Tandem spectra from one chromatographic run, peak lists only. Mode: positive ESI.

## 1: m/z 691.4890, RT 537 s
++++ (over 70%) at m/z 184.0744.
+++ (30 to 70%) at m/z 633.4737.
++ (10 to 30%) at m/z 96.0904 202.9669 349.2733 362.6660 385.2817 489.3093 522.2302 576.5225.

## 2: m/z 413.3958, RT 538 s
++++ (over 70%) at m/z 149.0961.
+++ (30 to 70%) at m/z 189.1272.
++ (10 to 30%) at m/z 150.0995 175.1103.
+ (up to 10%) at m/z 121.1006 174.1038 190.1296 203.1430.

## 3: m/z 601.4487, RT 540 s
++++ (over 70%) at m/z 157.1015 159.1158.
+++ (30 to 70%) at m/z 119.0849 121.1011 133.1007 143.0865 145.1022 171.1166 183.1162 185.1313 195.1165 197.1343 199.1484 209.1355 221.1523 223.1487 233.1546 255.1741.

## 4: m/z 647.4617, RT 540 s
++++ (over 70%) at m/z 343.1952.
+++ (30 to 70%) at m/z 339.2315 361.1764 361.2126 362.1177 589.4301 644.4467 645.3044.
++ (10 to 30%) at m/z 96.0795 119.0847 155.1070.

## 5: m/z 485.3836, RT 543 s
++++ (over 70%) at m/z 321.2804 483.3514.
+++ (30 to 70%) at m/z 482.3688.
++ (10 to 30%) at m/z 184.8867 249.1635 307.1115 335.2680 482.3064.

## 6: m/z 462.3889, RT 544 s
++++ (over 70%) at m/z 165.0904.
++ (10 to 30%) at m/z 149.0955 164.0794 166.0945 177.0916 205.1198 444.3568.
+ (up to 10%) at m/z 147.1122 191.1075 203.1061 204.1107 297.2168 445.3623.

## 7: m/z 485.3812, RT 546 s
++++ (over 70%) at m/z 321.2769.
++ (10 to 30%) at m/z 322.2795 483.3441.

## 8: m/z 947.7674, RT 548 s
++++ (over 70%) at m/z 485.3595.
+++ (30 to 70%) at m/z 484.3532.
++ (10 to 30%) at m/z 483.3459 486.3614.
+ (up to 10%) at m/z 487.3669.

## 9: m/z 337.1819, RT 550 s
++++ (over 70%) at m/z 174.9908 189.0050.
+++ (30 to 70%) at m/z 130.9990 140.9835 157.0150 161.0105 170.9948 185.0100.
++ (10 to 30%) at m/z 142.9979 144.9965 153.0184 153.9920 166.9995 169.0153 176.9835 191.0022 201.0078 203.0221.

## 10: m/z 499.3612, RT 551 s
++++ (over 70%) at m/z 497.3643.
+++ (30 to 70%) at m/z 79.0517 90.0662 119.0884 127.9780 147.1185 161.1432 241.1965 481.3288 482.3337 483.3419 497.3214.

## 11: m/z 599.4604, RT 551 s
++++ (over 70%) at m/z 337.2052.
++ (10 to 30%) at m/z 319.1948 338.2090.
+ (up to 10%) at m/z 355.2173.

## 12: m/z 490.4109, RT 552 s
++++ (over 70%) at m/z 206.0836.
+++ (30 to 70%) at m/z 158.0578 175.1505 428.3495.
++ (10 to 30%) at m/z 134.0592 136.0752 161.1315 163.1498 172.0794 178.0916 179.0901 192.0479 207.0849 211.0887 213.1650 216.1378 224.0828 227.1799.

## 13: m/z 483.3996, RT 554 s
++++ (over 70%) at m/z 481.3654.
++ (10 to 30%) at m/z 321.2698 399.3193 451.3563.
+ (up to 10%) at m/z 262.2046 313.2662 329.2462 335.2552 383.2860 391.8954 410.3340 465.3316.

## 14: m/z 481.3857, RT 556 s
++++ (over 70%) at m/z 451.3596.
+++ (30 to 70%) at m/z 149.0983 321.2816 452.3609.
++ (10 to 30%) at m/z 167.0078 209.0548 255.2168 479.3621.

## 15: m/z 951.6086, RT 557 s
++++ (over 70%) at m/z 219.1750 335.2570.
+++ (30 to 70%) at m/z 609.4473.
++ (10 to 30%) at m/z 275.2043 336.2629 349.2335 350.2429 610.4570.
+ (up to 10%) at m/z 109.0987 147.1193 201.1714 203.1431 220.1812 227.1253 257.1887 378.1581 485.3638 588.4698.

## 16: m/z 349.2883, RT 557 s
++++ (over 70%) at m/z 179.1427.
++ (10 to 30%) at m/z 180.1478.
+ (up to 10%) at m/z 109.0643 119.0831 123.0788 193.1594 331.2151.

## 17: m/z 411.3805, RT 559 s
++++ (over 70%) at m/z 135.1162 161.1322 175.1481 189.1631 203.1794.
+++ (30 to 70%) at m/z 107.0857 109.1005 119.0844 121.0998 123.1165 133.1013 147.1161 149.1323 177.1620 187.1479 191.1806 201.1644 217.1958.

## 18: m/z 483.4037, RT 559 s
++++ (over 70%) at m/z 453.3710 481.3676.
+++ (30 to 70%) at m/z 187.0721 321.2738.
++ (10 to 30%) at m/z 135.1174 169.1260 189.0155 200.1925 229.1418 263.1638 341.2505 399.3217.

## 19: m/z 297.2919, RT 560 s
++++ (over 70%) at m/z 93.0692 107.0848 121.1004 135.1158.
+++ (30 to 70%) at m/z 95.0852 97.0642 109.1010 149.1321.
++ (10 to 30%) at m/z 81.0684 91.0535 97.1010 111.0793 111.1177 125.0953 163.1495 191.1788 247.2423 265.2547.

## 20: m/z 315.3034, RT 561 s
++++ (over 70%) at m/z 135.1171.
+++ (30 to 70%) at m/z 93.0690 95.0850 107.0834 109.1005 121.1007 149.1325 247.2415.
++ (10 to 30%) at m/z 97.0632 97.1010 111.0807 111.1159 122.1052 125.0962 163.1493 177.1639 191.1786 265.2519.

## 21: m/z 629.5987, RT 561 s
++++ (over 70%) at m/z 247.2426 265.2528 297.2794.
++ (10 to 30%) at m/z 121.1007 135.1167 149.1320 163.1477 177.1636 248.2462 266.2553 298.2826.
+ (up to 10%) at m/z 95.0849 109.1010 111.1170 139.1109 153.1264 181.1593 191.1790.

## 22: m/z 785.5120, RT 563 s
++++ (over 70%) at m/z 184.0733 403.2825.
+++ (30 to 70%) at m/z 491.2595.
++ (10 to 30%) at m/z 404.2849 492.2652 535.2935.
+ (up to 10%) at m/z 93.0694 109.0679 121.0940 175.0474 185.0415 311.1454 335.2578 337.1717 371.2560 405.2836 469.1902 507.2609.

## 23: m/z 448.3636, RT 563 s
++++ (over 70%) at m/z 136.0761 165.0553.
++ (10 to 30%) at m/z 147.0433 182.0784.
+ (up to 10%) at m/z 93.0666 109.1019 124.0494 137.0768 155.0124 157.0282 166.0625 251.9907.

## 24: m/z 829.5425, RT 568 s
++++ (over 70%) at m/z 519.2993.
+++ (30 to 70%) at m/z 551.2757.
++ (10 to 30%) at m/z 187.1055 267.0872 318.9032 333.1968 334.2093 415.3188 520.2957.

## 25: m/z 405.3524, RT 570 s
++++ (over 70%) at m/z 165.0923.
++ (10 to 30%) at m/z 137.0974 166.0938 337.2043.
+ (up to 10%) at m/z 86.0972 109.0992 149.1335 164.0652 165.0376 177.0924 189.1248 191.1092 223.0850 223.1197 319.1937 333.9457 386.2807 403.2855.

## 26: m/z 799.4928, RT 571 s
++++ (over 70%) at m/z 491.2579 701.3923 781.4462.
+++ (30 to 70%) at m/z 331.1863 332.1804 782.4514.
++ (10 to 30%) at m/z 121.0627 307.2333 317.9544 451.2014 492.2580 531.2476 531.2730 549.2649 563.2841 702.3895.

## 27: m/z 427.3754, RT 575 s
++++ (over 70%) at m/z 189.1629.
+++ (30 to 70%) at m/z 133.0998 135.1153 147.1156 161.1316 163.1472 175.1476 177.1624 187.1519 201.1642 203.1815 215.1800.
++ (10 to 30%) at m/z 109.1010 119.0862 121.0990 149.1309 191.1055 229.1971.

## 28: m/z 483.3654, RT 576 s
++++ (over 70%) at m/z 465.3322.
+++ (30 to 70%) at m/z 481.3684.
++ (10 to 30%) at m/z 179.1106 228.2328 277.1804 302.0724 336.2690 351.2246 466.3438 467.3530 481.2720.

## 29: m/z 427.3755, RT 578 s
++++ (over 70%) at m/z 165.0911.
++ (10 to 30%) at m/z 149.0963 166.0937 177.0906 191.1068 203.1075 205.1220.
+ (up to 10%) at m/z 135.0799 137.0961 163.1124 175.1116 189.0918 219.1374.

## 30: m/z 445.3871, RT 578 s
++++ (over 70%) at m/z 165.0911.
+++ (30 to 70%) at m/z 149.0952.
++ (10 to 30%) at m/z 166.0947 177.0904 191.1071 203.1075 205.1213.
+ (up to 10%) at m/z 137.0959 150.0994 163.1095 175.1096 189.0885 201.1269 204.1117 217.1223 219.1375 231.1375 427.3538.

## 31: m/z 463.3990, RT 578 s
++++ (over 70%) at m/z 165.0907.
++ (10 to 30%) at m/z 149.0956 166.0947 177.0914 191.1079 203.1070 205.1225 427.3570.
+ (up to 10%) at m/z 163.1109 175.1116 189.0917 189.1265 203.1442 206.1260 217.1220 219.1389 231.1384 428.3601.

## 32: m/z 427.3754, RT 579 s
++++ (over 70%) at m/z 165.0909.
++ (10 to 30%) at m/z 149.0959 163.1116 166.0943 177.0911 191.1065 203.1063 205.1223.
+ (up to 10%) at m/z 137.0959 175.1126 189.0903 189.1275 217.1217 219.1380.

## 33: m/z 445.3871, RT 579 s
++++ (over 70%) at m/z 165.0912.
++ (10 to 30%) at m/z 149.0957 163.1116 166.0943 177.0911 191.1071 203.1062 205.1226.
+ (up to 10%) at m/z 175.1114 187.1122 189.0909 189.1270 203.1439 206.1245 217.1199 219.1373 231.1382 427.3597.

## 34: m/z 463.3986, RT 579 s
++++ (over 70%) at m/z 165.0907.
++ (10 to 30%) at m/z 149.0958 166.0942 177.0908 191.1069 203.1064 205.1223 427.3575.
+ (up to 10%) at m/z 137.0953 163.1113 175.1115 189.0920 189.1268 203.1421 217.1223 219.1375 231.1379 428.3602.

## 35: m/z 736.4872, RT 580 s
++++ (over 70%) at m/z 179.0487 308.0912.
+++ (30 to 70%) at m/z 165.0908 233.0585.
++ (10 to 30%) at m/z 162.0210 309.0958.
+ (up to 10%) at m/z 166.0947 180.0523 181.0489 245.0580 291.0613 428.3640.

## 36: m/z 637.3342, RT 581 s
++++ (over 70%) at m/z 581.2431.
+++ (30 to 70%) at m/z 337.0247 393.0880 525.1808 582.2512.
++ (10 to 30%) at m/z 147.1154 239.0438 338.0287 394.0943 552.2663.
+ (up to 10%) at m/z 175.0122 449.1550 469.1126 470.1281 526.1913 553.2817 583.2499.

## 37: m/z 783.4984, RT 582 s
++++ (over 70%) at m/z 184.0729.
+++ (30 to 70%) at m/z 491.2595.
++ (10 to 30%) at m/z 185.0797 355.2631 356.2698 357.2790 519.2976 533.2722 780.5633.
+ (up to 10%) at m/z 157.1108 207.1361 315.1893 323.1535 335.2673 342.1516 485.3593 492.2604 507.2515.

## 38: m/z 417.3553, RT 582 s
++++ (over 70%) at m/z 161.1317 255.2109 273.2206.
++ (10 to 30%) at m/z 133.1027 145.1035 147.1171 159.1150 162.1328 274.2278.
+ (up to 10%) at m/z 107.0528 121.0969 135.1174 149.1317 163.1107 163.1493 191.0209 256.2153 313.2013.

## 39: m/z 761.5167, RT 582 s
++++ (over 70%) at m/z 219.1738 307.2263.
+++ (30 to 70%) at m/z 184.0725 275.2012 308.2288 581.4175.
++ (10 to 30%) at m/z 220.1771 330.0770 349.2360 582.4211.
+ (up to 10%) at m/z 145.0961 159.1185 173.1301 179.1412 201.1633 276.2067 350.2431 485.3568.

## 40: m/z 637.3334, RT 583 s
++++ (over 70%) at m/z 581.2430.
+++ (30 to 70%) at m/z 337.0246 393.0875 525.1815 582.2452.
++ (10 to 30%) at m/z 469.1180 526.1843.
+ (up to 10%) at m/z 147.1156 239.0475 338.0306 394.0920 583.2465.

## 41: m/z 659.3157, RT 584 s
++++ (over 70%) at m/z 147.1158 391.1667.
+++ (30 to 70%) at m/z 103.0301 111.0838 192.1045 229.1585 232.1283 251.1240 292.3024 299.2744 349.1677 370.1946 501.3578 553.2896 561.2785 584.2609 613.2998 657.4305.

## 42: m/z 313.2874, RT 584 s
++++ (over 70%) at m/z 95.0847 107.0850 109.0997 123.1161 141.1266.
+++ (30 to 70%) at m/z 81.0714 105.0684 119.0838 133.1010 147.1180 245.2279.
++ (10 to 30%) at m/z 97.0999 121.1007 151.1115 161.1334 169.1599 183.1743 253.2515.

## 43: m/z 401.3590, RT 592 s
++++ (over 70%) at m/z 137.0594.
+++ (30 to 70%) at m/z 177.0909.
++ (10 to 30%) at m/z 163.0765 191.1058.
+ (up to 10%) at m/z 115.9639 117.9600 121.0659 133.9731 138.0635 151.0766.

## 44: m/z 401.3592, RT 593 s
++++ (over 70%) at m/z 137.0592.
+++ (30 to 70%) at m/z 177.0910.
++ (10 to 30%) at m/z 163.0752 191.1054.
+ (up to 10%) at m/z 138.0620.

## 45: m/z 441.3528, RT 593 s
++++ (over 70%) at m/z 158.0332 305.2813.
+++ (30 to 70%) at m/z 306.2849.
++ (10 to 30%) at m/z 121.1051 159.0367 175.1446 199.0754.
+ (up to 10%) at m/z 119.0871 159.9716 160.0511 161.1333 165.0899 176.0412 190.9984 209.0750 261.2509 277.0228 425.3198.

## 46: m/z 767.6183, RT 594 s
++++ (over 70%) at m/z 357.2776.
+++ (30 to 70%) at m/z 358.2812 395.2797.
++ (10 to 30%) at m/z 396.2825.
+ (up to 10%) at m/z 95.0855 135.1134 149.1345 161.1295 175.1472 193.1221 215.1773 221.1514 243.2124 247.1614 340.2713 349.2732 359.2847 441.3297.

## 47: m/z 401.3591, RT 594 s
++++ (over 70%) at m/z 137.0592.
+++ (30 to 70%) at m/z 177.0910.
++ (10 to 30%) at m/z 163.0751 191.1064.
+ (up to 10%) at m/z 109.0642 138.0632 151.0751.

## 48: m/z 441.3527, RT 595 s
++++ (over 70%) at m/z 158.0331.
+++ (30 to 70%) at m/z 305.2823.
++ (10 to 30%) at m/z 159.0377 160.0477 199.0723 306.2874.
+ (up to 10%) at m/z 137.0591 176.0440.

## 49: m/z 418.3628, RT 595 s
++++ (over 70%) at m/z 137.0592 177.0909 400.3330.
+++ (30 to 70%) at m/z 138.0663.
++ (10 to 30%) at m/z 136.0511 150.0669 401.3367.
+ (up to 10%) at m/z 161.0605 163.0752 175.0751 178.0945 191.1059.

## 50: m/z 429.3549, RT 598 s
++++ (over 70%) at m/z 165.0903.
++ (10 to 30%) at m/z 109.1002 119.0845 147.1178 151.0750 157.1010 167.0725 191.1049.
+ (up to 10%) at m/z 107.0807 137.0943 149.1324 165.0599 177.0931 189.1637 193.0838 203.1793 215.1780 229.1991.

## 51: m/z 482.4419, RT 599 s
++++ (over 70%) at m/z 187.0373.
+++ (30 to 70%) at m/z 85.0272 165.0968 319.2653.
++ (10 to 30%) at m/z 190.9835 231.2074.

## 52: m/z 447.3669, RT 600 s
++++ (over 70%) at m/z 151.0749.
++ (10 to 30%) at m/z 152.0789 165.0901 191.1068.
+ (up to 10%) at m/z 123.0801 149.0956 166.0947 175.1100 177.0901 203.1083 205.1220.

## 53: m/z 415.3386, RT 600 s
++++ (over 70%) at m/z 253.1939 271.2070.
+++ (30 to 70%) at m/z 157.1003.
++ (10 to 30%) at m/z 107.0858 119.0834 121.1020 133.1001 145.1000 147.1141 159.1161 171.1193 175.1139 211.1464 213.1648 254.1992 255.2138 272.2072 283.2411.

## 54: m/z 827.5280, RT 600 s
++++ (over 70%) at m/z 381.3108 519.2952.
++ (10 to 30%) at m/z 123.1202 145.1021 159.1151 299.1262 357.2782 357.3590 382.3125 399.3305 414.2950 485.3619 486.3620 519.2136 520.3022 521.3004 549.2659 756.5847.

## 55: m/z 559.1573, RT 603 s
++++ (over 70%) at m/z 223.0627 225.0556 301.0596 356.0734.
+++ (30 to 70%) at m/z 226.0520 227.0402 285.0126 299.0653 303.0189 357.0673 358.0653 375.0787.
++ (10 to 30%) at m/z 166.0954 224.0664 226.0115 286.0266 287.0040 355.0698.

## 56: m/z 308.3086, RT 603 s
++++ (over 70%) at m/z 252.2333.
+++ (30 to 70%) at m/z 95.0836 98.0580 109.0992 140.1086 154.1224 196.1716.
++ (10 to 30%) at m/z 109.0628 112.0731 112.1127 119.0865 123.1146 135.1189 147.1149 182.1506 184.2078 210.1885 253.2369.

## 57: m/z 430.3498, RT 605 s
++++ (over 70%) at m/z 120.0805.
+++ (30 to 70%) at m/z 166.0870.
++ (10 to 30%) at m/z 121.0843.
+ (up to 10%) at m/z 95.0794 103.0523 131.0517 135.1167 149.0564 149.1302.

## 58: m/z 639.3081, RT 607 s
++++ (over 70%) at m/z 565.2453.
++ (10 to 30%) at m/z 465.2250 566.2522 580.2814.
+ (up to 10%) at m/z 145.1022 345.3261 466.2526 479.2503 480.2557 481.2493 492.2188 503.2491 521.2562 566.1940 582.2743 607.2524 637.4011.

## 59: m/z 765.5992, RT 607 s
++++ (over 70%) at m/z 355.2635 357.2795.
+++ (30 to 70%) at m/z 309.2574 373.2767.
++ (10 to 30%) at m/z 245.1561 337.2491 356.2811 358.2856 359.2922 374.2819 391.2857 729.5439 730.5479.
+ (up to 10%) at m/z 215.1806 310.2585 339.2632 653.4413 654.4503.

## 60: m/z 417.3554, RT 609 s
++++ (over 70%) at m/z 161.1325 255.2115 273.2223.
++ (10 to 30%) at m/z 107.0837 137.0593 147.1128 159.1178 173.1295 177.0903 256.2125 274.2250.
+ (up to 10%) at m/z 145.0988 161.1057 162.1358 163.1102 178.0961 191.1029 399.3008.

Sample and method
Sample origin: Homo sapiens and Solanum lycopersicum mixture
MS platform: maXis
Serum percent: 0
Material: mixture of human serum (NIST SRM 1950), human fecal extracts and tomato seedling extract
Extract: 70/30 methanol/water, SPE Oasis HLB
Study: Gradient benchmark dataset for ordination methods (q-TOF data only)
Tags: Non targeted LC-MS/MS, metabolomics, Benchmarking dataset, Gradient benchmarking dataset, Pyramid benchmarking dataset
